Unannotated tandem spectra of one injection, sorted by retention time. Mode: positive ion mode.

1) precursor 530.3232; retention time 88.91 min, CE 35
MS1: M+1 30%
203.2454/18
297.1634/38
315.2420/36
358.3148/23
389.4015/570
469.3653/144
487.3318/38
512.2734/999

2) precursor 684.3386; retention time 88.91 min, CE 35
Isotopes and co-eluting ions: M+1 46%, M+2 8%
571.3453/999

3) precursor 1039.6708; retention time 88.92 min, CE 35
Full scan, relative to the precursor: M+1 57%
445.4370/12
502.4349/269
503.4251/291
504.5462/134
520.4138/650
521.4536/999
522.4266/364
534.4989/105
535.4341/66
536.3796/20
623.2849/72
624.3881/115
625.5038/51
981.8115/33
982.5511/27
1024.4087/15

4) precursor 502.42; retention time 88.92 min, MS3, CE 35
163.0600/27
181.1012/12
263.2651/14
307.3595/11
319.3031/14
443.2939/999
444.4150/104

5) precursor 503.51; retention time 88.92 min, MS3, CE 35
284.3817/11
307.5114/11
308.2155/18
443.2653/96
444.3129/999

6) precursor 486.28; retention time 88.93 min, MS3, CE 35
174.9335/47
215.2138/35
223.2570/48
227.3297/33
251.1776/42
260.0965/239
279.0710/70
286.1289/29
298.1318/44
300.2657/30
307.2431/27
310.2673/40
338.2175/67
345.2878/22
357.0525/51
359.0067/27
364.1393/280
367.0350/25
373.2315/336
373.9623/22
384.2189/29
401.1920/984
402.2616/38
403.2926/30
441.1463/26
458.1641/999
459.3932/58
468.3213/32

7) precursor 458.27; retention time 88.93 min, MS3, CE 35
145.0717/26
175.0146/165
176.1060/18
187.2311/34
193.0348/36
209.3682/37
225.0418/39
260.2562/587
284.3608/39
285.3091/36
286.4175/29
292.9402/14
303.1229/22
305.2112/21
308.4796/12
310.0894/40
311.4033/12
319.3768/16
331.2619/62
336.3674/192
343.2200/34
343.8693/36
345.1140/588
346.2357/33
357.0744/16
373.2746/999
374.3391/103
428.3287/52

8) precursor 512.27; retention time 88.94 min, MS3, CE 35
170.8745/21
181.9676/19
199.0041/13
203.4007/19
208.9920/19
213.1320/22
216.8906/30
220.1995/18
231.1485/102
243.1950/20
280.0908/17
297.3701/153
315.3332/342
330.3690/32
357.6920/72
358.3726/119
359.0840/11
371.2416/96
373.1210/46
388.8439/101
389.5150/36
469.3522/999
494.4727/50

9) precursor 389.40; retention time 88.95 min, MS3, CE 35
114.8827/234
121.1032/139
131.0210/180
135.0726/80
144.9076/321
147.1521/71
170.9663/36
173.2421/272
174.9695/117
183.1611/510
187.2701/333
198.9652/40
203.1231/405
205.0402/51
206.9680/77
211.2624/84
227.1104/104
228.9926/137
232.7845/102
241.2504/54
247.2550/185
297.4669/44
333.2234/231
353.3922/41
371.3862/999

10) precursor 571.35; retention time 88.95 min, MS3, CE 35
174.9614/10
260.1398/93
275.4859/16
286.2609/22
310.1836/37
312.2815/36
336.3500/27
338.2997/59
345.3198/20
359.3770/22
364.2972/63
373.0632/92
395.3871/18
401.2097/102
423.2814/21
449.2595/13
458.3348/889
467.7480/13
468.4459/21
486.2514/999
486.9308/18
488.3132/12
553.4476/70

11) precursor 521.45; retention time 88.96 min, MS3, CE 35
184.0958/186
184.9448/12
503.5329/999

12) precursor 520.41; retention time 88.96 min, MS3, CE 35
184.1162/70
392.0213/48
502.3442/999

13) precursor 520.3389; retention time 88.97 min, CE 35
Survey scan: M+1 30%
184.0087/222
185.1070/17
502.4331/999
503.4970/637

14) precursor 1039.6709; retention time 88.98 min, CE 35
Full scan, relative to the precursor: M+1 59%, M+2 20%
502.4494/307
520.3636/999
534.3990/47
623.3116/81
980.7793/14

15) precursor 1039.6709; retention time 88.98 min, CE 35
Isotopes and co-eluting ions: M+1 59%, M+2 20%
444.4870/14
502.4615/325
503.4291/324
504.5920/85
520.3386/959
521.3535/999
522.4373/254
534.4701/50
535.4697/86
536.4883/17
623.3579/111
624.3605/132
625.5621/43
981.7649/37
1023.6455/15

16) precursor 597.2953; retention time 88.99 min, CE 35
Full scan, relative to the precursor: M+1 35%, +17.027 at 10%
200.9669/73
227.0964/77
244.1443/30
286.1481/366
312.2031/395
329.3876/13
353.2103/13
383.1255/27
385.3653/23
390.1956/41
399.1915/39
427.1609/53
440.6837/11
444.3970/13
449.2975/33
468.3419/17
484.3043/102
494.2831/16
512.3168/999
578.9640/11
582.3398/61
583.4573/12

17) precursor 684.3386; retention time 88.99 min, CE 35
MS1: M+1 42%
571.3832/999
666.4685/13

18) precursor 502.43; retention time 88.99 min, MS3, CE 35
163.1139/18
180.8683/37
263.2935/31
302.2102/12
319.2272/16
443.2343/999
444.3593/292

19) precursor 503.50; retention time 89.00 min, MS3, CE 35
148.9671/67
163.1365/50
184.0079/25
189.1475/39
264.3428/31
443.3203/335
444.3687/999

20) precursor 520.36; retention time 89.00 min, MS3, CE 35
184.0352/182
502.4156/999

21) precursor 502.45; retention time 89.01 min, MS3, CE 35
443.3595/999

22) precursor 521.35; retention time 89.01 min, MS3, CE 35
184.1581/101
413.1696/96
503.6039/999

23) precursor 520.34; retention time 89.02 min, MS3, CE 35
166.0301/12
183.9485/198
502.4860/999

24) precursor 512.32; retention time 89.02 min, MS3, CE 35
169.1999/45
223.2984/15
226.8637/37
227.5004/20
255.1723/19
261.2667/26
276.9510/68
279.0879/33
304.9528/32
320.9978/14
343.0703/16
344.9946/38
362.3563/17
364.0626/52
369.0400/21
371.3397/49
379.3749/35
383.3142/120
385.1927/127
390.2324/105
399.2045/405
409.2116/57
427.2593/999
429.2197/30
444.2100/65
468.3504/29
484.3015/196
494.2966/104

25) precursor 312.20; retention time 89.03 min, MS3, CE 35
112.0644/75
160.9985/20
164.0507/23
197.1296/33
227.0830/999

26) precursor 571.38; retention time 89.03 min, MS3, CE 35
260.2137/83
275.1888/34
286.2381/82
338.1417/26
340.3883/11
345.3316/14
364.1820/20
373.2514/77
401.2731/158
423.3850/29
458.3350/779
468.2751/31
486.3398/999
553.3270/65

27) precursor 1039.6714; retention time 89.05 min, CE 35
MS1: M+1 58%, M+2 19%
502.4340/347
520.3732/999
534.4652/69
623.2772/81
980.6530/28

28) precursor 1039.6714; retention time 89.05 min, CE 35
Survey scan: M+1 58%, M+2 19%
502.3936/323
503.4423/79
520.3688/999
521.3809/328
534.4314/62
535.4407/13
623.3162/98
624.3660/23
980.3938/12
981.5796/29

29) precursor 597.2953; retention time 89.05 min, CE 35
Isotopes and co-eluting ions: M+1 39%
199.0996/11
201.0431/72
227.0652/102
244.0361/27
286.1777/512
312.1601/438
329.1738/17
336.3384/10
353.0891/11
390.2212/21
399.2491/43
427.2997/60
444.3596/14
449.4960/11
468.4850/24
484.2681/67
494.3206/12
512.3513/999
514.1592/15
582.3318/31

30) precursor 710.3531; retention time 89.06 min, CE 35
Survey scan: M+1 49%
286.2176/26
312.1803/36
597.2671/999

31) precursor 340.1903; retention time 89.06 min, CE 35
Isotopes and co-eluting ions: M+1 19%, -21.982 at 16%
111.9509/30
133.0378/12
166.1201/43
187.1607/37
211.1296/158
213.1430/82
218.1875/52
225.2197/11
227.0847/312
237.1640/38
239.2130/11
255.0726/999
257.1912/97

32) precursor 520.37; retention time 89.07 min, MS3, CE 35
184.0770/210
502.4287/999
503.0500/18

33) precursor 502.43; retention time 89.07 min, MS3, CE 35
289.2594/11
307.2786/23
319.8249/39
443.2361/999
443.8664/27

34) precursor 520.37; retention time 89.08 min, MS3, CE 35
184.1492/251
315.3791/10
502.5069/999

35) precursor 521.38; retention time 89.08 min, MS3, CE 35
183.9930/104
185.1447/31
313.6453/11
444.1345/31
503.4565/999

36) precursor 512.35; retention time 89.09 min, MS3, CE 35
204.0480/30
225.1215/23
227.4838/25
235.2371/36
253.0040/29
259.1452/39
261.2594/33
267.2148/43
277.1727/140
279.3207/105
305.1759/27
307.0142/23
324.1278/58
333.2181/31
343.5042/25
355.1197/41
364.2778/94
369.2368/27
381.2358/41
383.3489/122
385.2070/174
390.0683/164
397.1421/39
399.3073/260
409.2267/26
427.1759/999
484.3753/184
494.3026/76

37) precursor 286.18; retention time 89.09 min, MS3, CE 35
134.9621/54
172.9164/18
201.0922/999

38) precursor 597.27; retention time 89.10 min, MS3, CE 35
169.4214/11
197.0350/19
199.0396/19
201.0340/124
227.0495/82
286.2827/791
312.2767/630
336.5079/12
339.2228/17
362.1328/28
371.4807/17
381.0834/15
385.2709/34
390.3782/44
399.2574/39
427.3054/104
449.3205/29
458.4602/12
475.0036/12
484.4390/44
494.2391/29
512.2399/999

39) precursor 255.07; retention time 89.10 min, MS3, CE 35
79.0331/10
133.0243/30
153.9682/27
172.8463/15
175.0878/17
176.9664/11
179.0919/27
185.1511/17
187.1334/50
197.0716/95
198.9733/11
206.9196/17
209.1859/22
211.1021/999
212.1169/30
213.1684/131
225.0888/144
227.1069/678
237.1450/573
240.3512/16

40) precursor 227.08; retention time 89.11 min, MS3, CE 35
161.2144/45
169.0263/184
173.2014/30
185.0929/999
197.1413/998
199.1883/79

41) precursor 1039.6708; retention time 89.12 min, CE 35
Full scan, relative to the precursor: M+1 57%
443.2420/14
502.3620/414
520.3845/999
534.3833/73
623.4012/119
980.7041/17

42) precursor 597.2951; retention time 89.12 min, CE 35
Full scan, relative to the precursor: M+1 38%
197.0942/20
199.0609/13
201.1555/88
227.1246/187
286.1655/592
312.2461/619
329.2354/20
383.3090/14
390.3054/35
399.1652/26
409.3181/13
427.2656/90
444.3670/23
449.4932/17
470.2124/17
475.3420/11
484.2988/77
494.2252/16
512.3520/999

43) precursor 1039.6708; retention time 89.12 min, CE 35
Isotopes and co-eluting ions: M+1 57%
443.2033/11
502.4722/313
503.5572/167
520.3718/999
521.3734/480
534.4808/66
535.4176/36
623.2552/117
624.4323/51
980.7568/29
981.7285/16
1022.5908/10

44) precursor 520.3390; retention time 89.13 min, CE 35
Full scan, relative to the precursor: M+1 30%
184.0152/140
185.1093/59
186.0751/21
337.2559/12
502.3718/25
503.4432/586
504.4836/999

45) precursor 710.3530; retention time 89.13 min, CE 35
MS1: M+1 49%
286.1495/25
312.2083/58
592.6407/11
596.7569/104
597.4006/999

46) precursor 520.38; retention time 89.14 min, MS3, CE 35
184.1227/190
502.4963/999

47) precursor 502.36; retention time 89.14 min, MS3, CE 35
356.5358/127
443.4464/999

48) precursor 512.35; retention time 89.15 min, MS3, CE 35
227.1928/99
253.0370/53
259.2049/27
263.1024/48
277.2302/114
279.0309/116
319.3619/28
345.1713/48
347.3420/26
357.6404/50
364.1999/77
367.1222/40
371.3683/100
373.1631/35
383.2388/57
385.3364/66
390.2206/57
397.1464/31
399.1899/184
409.1942/43
424.7849/49
427.1614/999
429.2926/53
430.5764/27
442.2889/31
444.3898/28
484.2711/215
494.3460/115

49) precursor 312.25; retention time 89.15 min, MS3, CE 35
111.8676/52
164.1050/17
196.9198/21
199.0735/20
227.0606/999

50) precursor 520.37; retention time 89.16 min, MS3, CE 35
166.1527/21
184.1420/143
502.4211/999

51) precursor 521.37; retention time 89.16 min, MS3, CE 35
184.0998/59
185.0981/14
503.5678/999

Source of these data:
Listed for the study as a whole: food metagenome, blank sample
Mass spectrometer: LTQ-FT (Thermo Fisher Scientific)
This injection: organism: food metagenome; food: Pork sausage Vienna
Data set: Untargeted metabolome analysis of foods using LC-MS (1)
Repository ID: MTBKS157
